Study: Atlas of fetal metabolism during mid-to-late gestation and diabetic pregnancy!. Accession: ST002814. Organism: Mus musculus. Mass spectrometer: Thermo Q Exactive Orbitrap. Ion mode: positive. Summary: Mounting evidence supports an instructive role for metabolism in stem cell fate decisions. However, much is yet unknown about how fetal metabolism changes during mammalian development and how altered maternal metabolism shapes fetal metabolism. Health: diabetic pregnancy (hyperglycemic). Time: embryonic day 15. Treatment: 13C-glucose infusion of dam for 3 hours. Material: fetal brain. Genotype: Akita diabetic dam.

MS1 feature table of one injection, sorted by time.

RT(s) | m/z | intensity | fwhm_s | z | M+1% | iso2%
220 | 242.112 | 6.8e4 | 35 | - | - | -
220 | 185.059 | 5.7e4 | 29 | - | - | -
220 | 190.014 | 5.7e4 | 29 | - | - | -
220 | 313.175 | 4.9e4 | 142 | - | - | -
220 | 139.050 | 4.8e4 | 44 | - | - | -
220 | 126.066 | 4.0e4 | 41 | - | - | -
220 | 126.022 | 3.5e4 | 29 | - | - | -
220 | 213.052 | 3.3e4 | 32 | - | - | -
220 | 165.113 | 3.2e4 | 186 | - | - | -
220 | 137.059 | 2.6e4 | 41 | - | - | -
220 | 334.158 | 2.3e4 | 45 | - | - | -
220 | 329.142 | 2.2e4 | 32 | - | - | -
220 | 427.154 | 1.8e4 | 35 | - | - | -
220 | 225.123 | 1.5e4 | 57 | - | - | -
220 | 141.091 | 1.5e4 | 67 | - | - | -
220 | 271.092 | 1.4e4 | 19 | - | - | -
220 | 122.081 | 1.3e4 | 28 | - | - | -
220 | 145.069 | 1.3e4 | 32 | - | - | -
223 | 171.076 | 1.1e5 | 44 | - | - | -
223 | 258.169 | 9.8e4 | 16 | - | - | -
223 | 200.092 | 5.3e4 | 41 | - | - | -
223 | 328.138 | 5.2e4 | 45 | - | - | -
223 | 186.076 | 3.8e4 | 35 | - | - | -
223 | 200.164 | 3.3e4 | 22 | - | - | -
223 | 401.101 | 3.2e4 | 35 | - | - | -
223 | 236.185 | 2.3e4 | 25 | - | - | -
223 | 246.144 | 2.2e4 | 48 | - | - | -
223 | 114.062 | 1.9e4 | 19 | - | - | -
223 | 355.172 | 1.6e4 | 13 | - | - | -
223 | 206.139 | 1.3e4 | 29 | - | - | -
226 | 215.139 | 9.8e4 | 22 | - | - | -
226 | 333.176 | 6.7e4 | 16 | - | - | -
226 | 210.134 | 3.0e4 | 42 | - | - | -
226 | 114.070 | 2.8e4 | 32 | - | - | -
226 | 252.089 | 2.1e4 | 38 | - | - | -
226 | 156.065 | 1.4e4 | 22 | - | - | -
230 | 212.086 | 7.9e4 | 108 | - | - | -
230 | 120.066 | 7.1e4 | 79 | - | - | -
230 | 114.079 | 5.7e4 | 35 | - | - | -
230 | 115.063 | 5.3e4 | 35 | - | - | -
230 | 152.037 | 5.0e4 | 35 | - | - | -
230 | 211.996 | 4.3e4 | 35 | - | - | -
230 | 228.268 | 4.3e4 | 45 | - | - | -
230 | 227.125 | 3.6e4 | 22 | - | - | -
230 | 115.087 | 2.6e4 | 16 | - | - | -
230 | 253.093 | 2.3e4 | 60 | - | - | -
230 | 302.305 | 2.3e4 | 35 | - | - | -
230 | 230.157 | 2.2e4 | 35 | - | - | -
230 | 300.289 | 1.8e4 | 19 | - | - | -
230 | 198.043 | 1.5e4 | 22 | - | - | -
230 | 330.145 | 1.2e4 | 19 | - | - | -
230 | 231.124 | 1.1e4 | 16 | - | - | -
233 | 166.092 | 1.3e5 | 29 | - | - | -
233 | 385.196 | 1.2e5 | 32 | 1 | 18 | -
233 | 325.153 | 9.2e4 | 29 | - | - | -
233 | 212.104 | 6.2e4 | 95 | - | - | -
233 | 144.174 | 6.1e4 | 19 | - | - | -
233 | 136.048 | 2.9e4 | 32 | - | - | -
233 | 193.133 | 2.7e4 | 211 | - | - | -
233 | 423.083 | 2.0e4 | 35 | - | - | -
233 | 410.173 | 1.8e4 | 16 | - | - | -
233 | 124.039 | 1.8e4 | 38 | - | - | -
233 | 208.064 | 1.7e4 | 32 | - | - | -
233 | 237.087 | 1.6e4 | 16 | - | - | -
233 | 262.192 | 1.6e4 | 29 | - | - | -
233 | 253.263 | 1.5e4 | 29 | - | - | -
233 | 254.123 | 1.5e4 | 22 | - | - | -
233 | 81.045 | 1.1e4 | 19 | - | - | -
236 | 294.154 | 1.4e5 | 35 | - | - | -
236 | 141.066 | 1.3e5 | 41 | - | - | -
236 | 103.054 | 9.1e4 | 16 | - | - | -
236 | 413.123 | 7.0e4 | 45 | - | - | -
236 | 213.094 | 6.3e4 | 117 | - | - | -
236 | 326.145 | 4.0e4 | 29 | - | - | -
236 | 355.092 | 3.9e4 | 22 | - | - | -
236 | 152.057 | 3.5e4 | 35 | - | - | -
236 | 212.052 | 3.5e4 | 85 | - | - | -
236 | 138.055 | 3.3e4 | 32 | - | - | -
236 | 296.161 | 2.5e4 | 38 | - | - | -
236 | 346.131 | 2.5e4 | 13 | - | - | -
236 | 383.180 | 2.4e4 | 22 | - | - | -
236 | 167.066 | 2.2e4 | 19 | - | - | -
236 | 180.032 | 1.9e4 | 26 | - | - | -
236 | 339.140 | 1.7e4 | 19 | - | - | -
236 | 293.258 | 1.5e4 | 19 | - | - | -
236 | 262.143 | 1.5e4 | 25 | - | - | -
236 | 316.136 | 1.3e4 | 19 | - | - | -
236 | 198.123 | 1.2e4 | 38 | - | - | -
239 | 229.154 | 1.6e5 | 44 | - | - | -
239 | 404.217 | 1.5e5 | 29 | 1 | 29 | -
239 | 167.083 | 1.4e5 | 22 | - | - | -
239 | 188.068 | 9.8e4 | 22 | - | - | -
239 | 149.060 | 8.9e4 | 22 | - | - | -
239 | 181.052 | 7.3e4 | 35 | - | - | -
239 | 190.086 | 7.0e4 | 19 | - | - | -
239 | 118.065 | 6.2e4 | 22 | - | - | -
239 | 131.049 | 5.8e4 | 22 | - | - | -
239 | 300.174 | 5.3e4 | 41 | - | - | -
239 | 295.157 | 5.0e4 | 32 | - | - | -
239 | 114.080 | 4.6e4 | 29 | - | - | -
